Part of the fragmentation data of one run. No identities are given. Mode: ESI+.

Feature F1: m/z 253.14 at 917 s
mass: 176.9743, 195.0680, 197.1204, 207.0687, 211.0787, 217.0822, 220.8655, 225.1516, 235.0095, 235.9465
RA: 6, 4, 6, 13, 5, 11, 5, 7, 100, 4

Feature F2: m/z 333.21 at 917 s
mass: 269.1664, 271.0694, 273.0886, 287.0134, 297.1628, 315.1304, 316.0383
RA: 6, 5, 5, 11, 19, 100, 5

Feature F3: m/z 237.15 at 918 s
mass: 158.9634, 173.1407, 177.0413, 181.0952, 190.9668, 195.0741, 201.0961, 209.0701, 219.1163
RA: 9, 6, 9, 5, 20, 9, 7, 11, 100

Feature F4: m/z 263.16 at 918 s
mass: 173.1219, 201.1481, 203.1680, 205.1532, 207.1960, 216.9904, 219.2175, 221.0595, 227.1436, 235.0760, 245.1246, 246.0529, 248.1433
RA: 5, 5, 7, 5, 8, 21, 6, 12, 9, 11, 100, 13, 4

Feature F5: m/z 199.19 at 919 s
mass: 69.0260, 82.0134, 83.0548, 83.9866, 95.9820, 97.0081, 98.0244, 122.0239, 139.0685, 143.0098, 153.0822, 154.0286, 156.9806, 158.0739, 170.9967, 181.0277, 181.9995, 184.1209
RA: 5, 4, 10, 6, 5, 13, 6, 5, 7, 11, 6, 5, 16, 8, 21, 100, 12, 4

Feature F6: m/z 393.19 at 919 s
mass: 295.1504, 313.1377, 329.1860, 333.0503, 347.1395, 348.1907, 349.0992, 351.1618, 357.1294, 365.0213, 375.1342, 376.1053
RA: 5, 6, 12, 6, 20, 9, 11, 4, 19, 7, 100, 20

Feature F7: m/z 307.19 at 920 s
mass: 207.0406, 243.1022, 247.0594, 249.0514, 261.0689, 261.9926, 263.0047, 271.0384, 279.0708, 288.2563, 289.0852, 289.9893
RA: 8, 5, 8, 6, 14, 5, 4, 11, 5, 5, 100, 6

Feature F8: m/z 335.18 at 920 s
mass: 247.1794, 271.1684, 273.1116, 275.1293, 289.0759, 291.1144, 299.1282, 317.1268, 318.0965
RA: 4, 5, 5, 6, 17, 6, 19, 100, 4

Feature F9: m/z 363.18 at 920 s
mass: 303.1141, 317.1121, 326.1758, 327.1172, 344.1980, 345.1189, 346.1074
RA: 4, 13, 12, 12, 73, 100, 6

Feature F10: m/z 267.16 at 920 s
mass: 203.0385, 207.1143, 221.0880, 231.0782, 239.1958, 249.0124
RA: 7, 7, 16, 13, 6, 100

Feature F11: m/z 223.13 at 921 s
mass: 124.9617, 135.1650, 139.0495, 148.9710, 159.0663, 162.9924, 164.9732, 166.9047, 177.0738, 181.0372, 181.9573, 187.1506, 193.0095, 195.1506, 204.0808, 205.0649, 206.0495, 208.2314
RA: 4, 5, 19, 6, 5, 20, 20, 9, 35, 16, 4, 7, 6, 12, 5, 100, 7, 5

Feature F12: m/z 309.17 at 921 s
mass: 235.1331, 245.1390, 247.1852, 249.0910, 251.2112, 263.0671, 273.1298, 277.0834, 281.1230, 290.1747, 291.0784, 292.1490
RA: 4, 7, 6, 9, 4, 15, 9, 5, 11, 5, 100, 8

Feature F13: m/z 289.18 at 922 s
mass: 215.1687, 225.2392, 227.1962, 229.0551, 230.9218, 233.0551, 243.0834, 247.0409, 253.1578, 257.0965, 261.0805, 271.1352, 272.1552
RA: 4, 5, 5, 13, 6, 4, 24, 6, 7, 4, 15, 100, 8

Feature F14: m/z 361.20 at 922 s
mass: 297.1912, 301.2383, 315.0894, 317.1064, 319.1134, 325.0565, 343.1101, 344.0897
RA: 8, 8, 20, 7, 5, 15, 100, 12

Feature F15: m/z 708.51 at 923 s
mass: 319.3705, 374.0712, 582.1545, 627.3709, 628.2743, 636.9755, 645.9000, 661.8544, 662.4153, 663.3098, 671.8173, 672.5649, 673.1901, 676.0238, 686.1417, 689.6282, 690.2515, 691.2265
RA: 15, 7, 8, 7, 9, 15, 15, 7, 12, 17, 9, 28, 7, 9, 13, 40, 100, 31

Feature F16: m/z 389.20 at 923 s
mass: 239.1566, 309.0370, 315.2640, 325.1294, 327.2801, 329.1086, 343.1495, 345.1175, 353.0619, 361.1972, 371.0950
RA: 4, 4, 4, 9, 5, 9, 17, 12, 23, 10, 100

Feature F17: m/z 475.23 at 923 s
mass: 347.1464, 385.2783, 393.3480, 397.2173, 403.1488, 411.1161, 412.9846, 415.0616, 421.0490, 429.1172, 430.3108, 431.2026, 439.1919, 456.1773, 457.1366, 458.1447
RA: 8, 4, 5, 5, 5, 12, 9, 7, 13, 19, 6, 9, 35, 22, 100, 9

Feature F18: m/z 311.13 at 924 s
mass: 187.1128, 223.1520, 237.2409, 251.0816, 265.1096, 267.1798, 269.1584, 275.2109, 279.0769, 283.1724, 293.0757, 294.0010
RA: 6, 4, 4, 11, 18, 5, 6, 13, 6, 21, 100, 7

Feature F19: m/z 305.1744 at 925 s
mass: 145.0606, 150.9143, 189.1612, 191.0492, 207.1375, 231.1547, 245.0803, 247.2394, 249.0095, 259.1870, 263.2044, 269.1224, 277.2042, 287.0914, 288.0017
RA: 6, 16, 9, 7, 28, 5, 14, 6, 6, 12, 6, 10, 10, 100, 5

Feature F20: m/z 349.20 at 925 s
mass: 285.1380, 289.1880, 303.0877, 304.2098, 313.1038, 321.1462, 331.1155, 332.0844
RA: 7, 8, 14, 6, 16, 4, 100, 7

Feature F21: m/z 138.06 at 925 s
mass: 55.9833, 95.9347, 96.8661, 110.0646, 119.9984, 121.0180
RA: 4, 100, 52, 22, 41, 9

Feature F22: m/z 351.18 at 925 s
mass: 287.1732, 290.9796, 305.0508, 306.1344, 307.1827, 309.2251, 315.1701, 333.0757, 334.0660
RA: 5, 5, 14, 5, 5, 5, 15, 100, 11

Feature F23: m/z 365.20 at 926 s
mass: 179.1397, 301.1039, 305.1685, 319.1738, 320.2495, 321.1183, 329.0510, 346.1861, 347.0443, 348.1181
RA: 5, 6, 7, 18, 7, 5, 22, 8, 100, 6

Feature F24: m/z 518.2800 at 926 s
mass: 358.0519, 431.1206, 444.1046, 453.9120, 455.1686, 456.2112, 457.9021, 464.4806, 465.0940, 472.0951, 473.1736, 475.1727, 482.2819, 483.1842, 490.3763, 499.2216, 500.0936, 501.1242
RA: 5, 5, 4, 7, 8, 5, 5, 5, 5, 14, 10, 6, 15, 16, 7, 10, 100, 42

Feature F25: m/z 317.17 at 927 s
mass: 243.1370, 257.0511, 271.1169, 273.2408, 281.1130, 289.1388, 299.1020
RA: 5, 7, 17, 16, 18, 19, 100

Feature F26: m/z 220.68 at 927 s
mass: 161.1328, 175.0492, 177.9321, 179.1740, 192.0643, 193.1029, 202.0398, 202.9998, 203.9489
RA: 8, 12, 7, 7, 5, 8, 29, 100, 7

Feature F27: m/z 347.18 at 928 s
mass: 283.1653, 287.0155, 301.1005, 311.1916, 319.2377, 329.0538, 330.1005
RA: 6, 8, 16, 20, 8, 100, 7

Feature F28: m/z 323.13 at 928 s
mass: 235.1418, 245.0956, 253.0023, 259.1623, 263.0981, 267.0091, 277.1308, 287.0892, 291.1014, 295.1307, 305.0587
RA: 21, 4, 4, 4, 100, 18, 65, 7, 10, 53, 47

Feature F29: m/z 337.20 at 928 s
mass: 151.0736, 235.0659, 249.1789, 273.1570, 277.0853, 291.1732, 292.1272, 301.1530, 305.0871, 309.0144, 319.0624, 320.1044
RA: 4, 33, 4, 8, 5, 14, 4, 16, 9, 6, 100, 9

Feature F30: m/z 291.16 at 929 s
mass: 174.1816, 203.0229, 217.1176, 227.1078, 229.1616, 231.0905, 233.1484, 245.1174, 247.1696, 249.1625, 255.0657, 263.1865, 273.0299
RA: 5, 4, 4, 7, 4, 13, 4, 19, 6, 7, 15, 8, 100

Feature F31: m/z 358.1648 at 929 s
mass: 312.1316, 313.0177, 323.1183, 339.2713, 340.1269, 341.0754
RA: 5, 6, 100, 5, 29, 11

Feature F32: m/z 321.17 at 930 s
mass: 257.1257, 260.9928, 267.1199, 275.1514, 277.1059, 279.0823, 285.1087, 289.2025, 293.1960, 303.1098
RA: 13, 7, 5, 14, 9, 4, 13, 5, 5, 100

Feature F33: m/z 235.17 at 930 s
mass: 150.9860, 161.1892, 164.9102, 170.9522, 173.0816, 174.9607, 177.0087, 179.0502, 189.0543, 193.2033, 199.0822, 207.0881, 216.9624, 220.0131
RA: 6, 11, 4, 5, 5, 15, 32, 30, 33, 10, 11, 11, 100, 4

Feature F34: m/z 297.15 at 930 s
mass: 195.0697, 197.0665, 199.0224, 233.0985, 235.1158, 237.0222, 243.1012, 251.0348, 261.1232, 269.2160, 279.1376, 280.0965
RA: 5, 13, 4, 12, 9, 30, 7, 14, 32, 6, 100, 6

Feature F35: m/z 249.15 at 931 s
mass: 161.0662, 175.0427, 189.1961, 193.0589, 203.0387, 207.1202, 213.1167, 221.0645, 231.0750
RA: 5, 10, 10, 5, 24, 4, 7, 6, 100

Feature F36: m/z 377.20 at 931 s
mass: 313.1205, 317.2559, 323.0315, 331.1449, 333.1394, 341.1441, 358.1589, 359.0173, 360.1690
RA: 8, 5, 6, 16, 4, 13, 8, 100, 6

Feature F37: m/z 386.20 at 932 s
mass: 280.3275, 298.0835, 323.0994, 326.3780, 339.9074, 341.1966, 342.0658, 350.2599, 351.1295, 354.0882, 358.2084, 359.1030, 368.1380, 368.9212
RA: 7, 6, 95, 9, 16, 8, 22, 14, 11, 5, 8, 5, 100, 27

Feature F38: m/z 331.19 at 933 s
mass: 267.1683, 271.1421, 285.1125, 287.0455, 295.1939, 303.2267, 313.1248
RA: 4, 7, 14, 4, 10, 5, 100

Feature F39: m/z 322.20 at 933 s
mass: 258.1661, 260.0535, 262.1134, 263.1816, 276.0937, 277.1268, 278.0471, 280.1172, 286.1954, 287.0881, 292.2135, 294.1606, 304.0869, 305.0960
RA: 9, 5, 10, 13, 16, 24, 8, 5, 12, 9, 5, 5, 100, 58

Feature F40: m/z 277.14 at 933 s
mass: 203.1042, 213.0585, 215.1810, 217.0359, 231.0382, 235.1340, 241.1553, 249.0801, 259.0709, 260.2380
RA: 7, 5, 4, 20, 22, 9, 12, 13, 100, 6

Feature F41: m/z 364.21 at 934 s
mass: 301.1605, 317.3195, 318.1150, 319.0473, 320.0323, 328.1096, 329.2486, 336.2480, 345.1560, 346.1556, 347.1311
RA: 9, 5, 11, 39, 6, 14, 16, 5, 16, 100, 80

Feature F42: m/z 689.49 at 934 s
mass: 448.0335, 513.4909, 554.1551, 579.4336, 597.0183, 608.8926, 626.9984, 635.3354, 636.4587, 642.8132, 643.9708, 645.9731, 653.2166, 654.0345, 657.3533, 671.1337, 672.1118, 672.6428
RA: 7, 6, 6, 5, 7, 11, 6, 16, 5, 8, 5, 7, 32, 18, 7, 100, 37, 9

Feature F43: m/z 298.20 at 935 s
mass: 224.2857, 228.2269, 234.2272, 235.1876, 236.0591, 238.1044, 252.0201, 253.0290, 253.8644, 256.1178, 262.1198, 263.2451, 265.8820, 270.1269, 279.2065, 280.1536, 281.1377, 283.1068
RA: 5, 16, 8, 6, 6, 27, 17, 26, 8, 5, 11, 8, 6, 9, 6, 100, 71, 7

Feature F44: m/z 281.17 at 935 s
mass: 184.9425, 207.1671, 221.1988, 223.0009, 235.0383, 244.9990, 253.0818, 263.0552, 264.0064
RA: 4, 5, 6, 5, 14, 15, 5, 100, 5

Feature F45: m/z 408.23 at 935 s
mass: 345.1664, 346.2358, 347.2467, 361.0744, 362.1757, 363.0883, 364.0998, 372.1447, 372.7348, 373.2665, 376.0070, 380.1185, 390.1815, 391.0636
RA: 14, 4, 7, 4, 8, 27, 5, 12, 5, 6, 5, 6, 77, 100

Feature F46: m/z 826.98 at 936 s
mass: 292.3177, 561.1898, 597.1804, 654.6740, 656.0058, 703.2422, 721.0060, 728.1621, 778.0747, 781.1833, 783.3569, 790.3551, 791.2322, 792.2432, 798.1703, 808.2934, 809.3722, 810.1498
RA: 9, 8, 9, 7, 10, 10, 17, 13, 10, 9, 14, 7, 23, 9, 8, 100, 56, 8

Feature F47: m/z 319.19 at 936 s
mass: 241.1147, 255.1457, 259.1107, 273.1173, 283.0721, 291.1956, 301.1451
RA: 4, 7, 6, 18, 16, 6, 100

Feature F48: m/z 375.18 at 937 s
mass: 311.1816, 315.0603, 328.1445, 329.0735, 330.3241, 331.1210, 339.1066, 356.1668, 357.1844, 358.0982
RA: 5, 6, 7, 14, 5, 7, 18, 29, 100, 6

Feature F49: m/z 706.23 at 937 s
mass: 408.1862, 473.1596, 526.4516, 566.2075, 579.4161, 606.6904, 618.1514, 624.4349, 626.4396, 644.6418, 656.5476, 660.3277, 661.3789, 669.8903, 671.1923, 687.4047, 688.2021, 688.9794
RA: 7, 8, 9, 9, 6, 6, 9, 9, 12, 7, 6, 17, 14, 24, 6, 29, 100, 17

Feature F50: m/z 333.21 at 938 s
mass: 269.1598, 271.1390, 273.0051, 278.9897, 287.0358, 289.1246, 297.1159, 315.1442, 316.0768
RA: 7, 5, 5, 7, 17, 6, 20, 100, 6

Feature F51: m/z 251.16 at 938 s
mass: 177.1001, 187.1532, 191.0603, 205.0994, 207.2180, 209.1736, 215.1709, 223.1660, 233.0477
RA: 6, 5, 11, 11, 6, 7, 5, 10, 100

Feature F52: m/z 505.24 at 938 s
mass: 377.2734, 441.2185, 447.2661, 451.1602, 459.0825, 461.2067, 469.1470, 469.9715, 486.2500, 487.1631, 488.0738
RA: 5, 5, 5, 4, 12, 7, 14, 6, 7, 100, 10

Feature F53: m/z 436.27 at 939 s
mass: 273.1873, 345.1607, 347.1558, 363.0827, 373.0412, 390.1966, 391.0561, 392.1558, 400.1646, 401.1336, 408.3364, 416.9331, 418.0278, 418.9475
RA: 5, 6, 100, 17, 15, 9, 44, 8, 12, 20, 5, 4, 55, 76

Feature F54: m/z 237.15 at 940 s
mass: 159.0430, 173.0751, 175.0377, 177.0175, 179.1323, 191.0429, 195.0467, 201.0949, 209.1312, 219.0550
RA: 4, 8, 8, 13, 6, 69, 15, 9, 7, 100

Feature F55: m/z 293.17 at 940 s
mass: 219.0343, 220.1933, 233.1062, 247.1006, 249.1348, 257.0288, 265.0632, 275.1300
RA: 11, 4, 7, 18, 6, 12, 7, 100

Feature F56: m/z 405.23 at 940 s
mass: 341.1470, 345.2665, 351.0522, 359.1048, 360.0798, 369.2141, 373.1641, 387.1366, 388.0061
RA: 10, 9, 7, 21, 4, 18, 5, 100, 8

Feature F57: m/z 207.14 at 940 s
mass: 123.0936, 133.1588, 145.1721, 147.0342, 149.0134, 151.0465, 160.9541, 163.0105, 164.9268, 179.0808, 189.0144, 190.1739
RA: 7, 5, 5, 27, 9, 14, 17, 10, 33, 23, 100, 5

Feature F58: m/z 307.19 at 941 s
mass: 219.0685, 233.1832, 237.0128, 243.1864, 247.1009, 251.0664, 261.1039, 263.1216, 271.0451, 279.0464, 288.1857, 289.0732
RA: 4, 5, 4, 5, 4, 6, 19, 5, 16, 5, 9, 100

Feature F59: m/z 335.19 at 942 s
mass: 271.1330, 275.1768, 281.1607, 289.1551, 290.2211, 291.0913, 299.0610, 317.0840
RA: 7, 9, 6, 18, 4, 5, 19, 100

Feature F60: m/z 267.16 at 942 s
mass: 160.9510, 167.1404, 179.1409, 195.0188, 203.1667, 205.2048, 207.1458, 220.9887, 223.0479, 224.9896, 231.1868, 239.1320, 249.0887, 250.0135
RA: 13, 5, 7, 20, 7, 4, 7, 17, 8, 6, 13, 12, 100, 4

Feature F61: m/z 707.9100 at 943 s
mass: 495.4463, 562.2716, 571.4752, 601.7235, 619.2351, 643.4488, 644.0377, 647.3173, 653.5104, 661.9221, 663.2953, 664.5497, 671.3002, 672.2220, 689.0695, 690.0741, 690.9955, 699.2591
RA: 5, 5, 6, 8, 8, 6, 12, 6, 9, 9, 11, 12, 13, 27, 100, 73, 11, 10

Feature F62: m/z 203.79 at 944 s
mass: 125.9586, 137.9640, 144.9354, 147.0369, 148.0858, 157.1087, 158.0152, 159.0455, 159.9759, 160.9939, 162.0406, 162.8368, 167.8952, 174.9601, 176.0874, 185.1152, 185.9755, 187.0563
RA: 51, 8, 7, 4, 6, 8, 9, 11, 7, 6, 8, 6, 30, 28, 15, 43, 100, 7

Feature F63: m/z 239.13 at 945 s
mass: 163.0865, 179.0770, 193.1839, 197.0365, 203.0719, 211.1517, 220.9899
RA: 15, 100, 8, 10, 8, 10, 58

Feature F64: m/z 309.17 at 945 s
mass: 234.9952, 245.1925, 247.1155, 249.0712, 263.0248, 273.1141, 276.9663, 290.2456, 291.1027, 292.0229
RA: 5, 5, 5, 10, 19, 23, 8, 10, 100, 6

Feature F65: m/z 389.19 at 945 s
mass: 271.2244, 325.2056, 327.1518, 328.9761, 341.0645, 343.0858, 345.2696, 353.1918, 357.2006, 361.2295, 371.1389, 372.0417
RA: 5, 7, 5, 10, 5, 17, 11, 23, 5, 4, 100, 7

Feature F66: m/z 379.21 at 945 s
mass: 319.0540, 333.0431, 334.0726, 343.1527, 347.2323, 351.0963, 361.0445, 362.0166
RA: 8, 12, 6, 17, 6, 7, 100, 14

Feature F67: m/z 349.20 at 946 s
mass: 285.1797, 287.1217, 289.1118, 303.1685, 304.0344, 305.3081, 313.1048, 321.2406, 331.0858, 332.1820
RA: 4, 5, 4, 13, 4, 5, 16, 5, 100, 8

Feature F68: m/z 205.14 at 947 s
mass: 86.9033, 127.0019, 133.0726, 145.0457, 149.0502, 159.0087, 161.0870, 162.9926, 169.0873, 176.9868, 186.9988
RA: 100, 5, 4, 9, 7, 14, 7, 14, 5, 11, 43

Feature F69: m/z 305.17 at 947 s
mass: 241.1349, 245.2519, 247.2049, 259.1265, 261.1519, 263.1313, 269.0711, 273.0756, 277.0611, 286.3544, 287.0654
RA: 5, 6, 5, 13, 4, 10, 10, 4, 6, 5, 100

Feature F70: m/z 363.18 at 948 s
mass: 285.1363, 299.0666, 301.2119, 303.0989, 309.0612, 317.1453, 318.2666, 327.0547, 344.1352, 345.0922, 346.0181
RA: 5, 6, 4, 5, 4, 19, 4, 17, 12, 100, 4

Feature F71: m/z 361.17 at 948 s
mass: 297.1289, 299.1910, 301.1389, 315.1844, 317.2505, 325.1257, 333.2294, 342.2045, 343.0569, 344.0112
RA: 8, 7, 6, 15, 5, 18, 4, 6, 100, 8

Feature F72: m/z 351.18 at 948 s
mass: 271.0807, 289.0606, 305.1182, 306.0496, 307.1128, 315.1062, 323.1897, 333.0453, 334.0841
RA: 17, 4, 12, 6, 5, 16, 4, 100, 7

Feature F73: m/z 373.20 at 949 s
mass: 309.1474, 311.2824, 313.1652, 315.0933, 327.2036, 329.1486, 337.0831, 345.1676, 355.1015, 355.9549
RA: 8, 5, 7, 4, 18, 9, 13, 5, 100, 9

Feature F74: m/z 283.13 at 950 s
mass: 223.0966, 237.1281, 247.0816, 255.1431, 265.0625
RA: 14, 35, 7, 85, 100

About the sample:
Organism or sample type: Spheciospongia vesparium
MS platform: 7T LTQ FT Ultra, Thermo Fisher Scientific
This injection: method: reverse phase LC, positive ESI, FT-ICR; setting: near-shore hard bottom reef; material: seawater dissolved organic matter extract; treatment: inhalant reef water
Data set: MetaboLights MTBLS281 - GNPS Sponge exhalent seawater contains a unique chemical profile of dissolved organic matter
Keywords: Coral reef sea water
Accession: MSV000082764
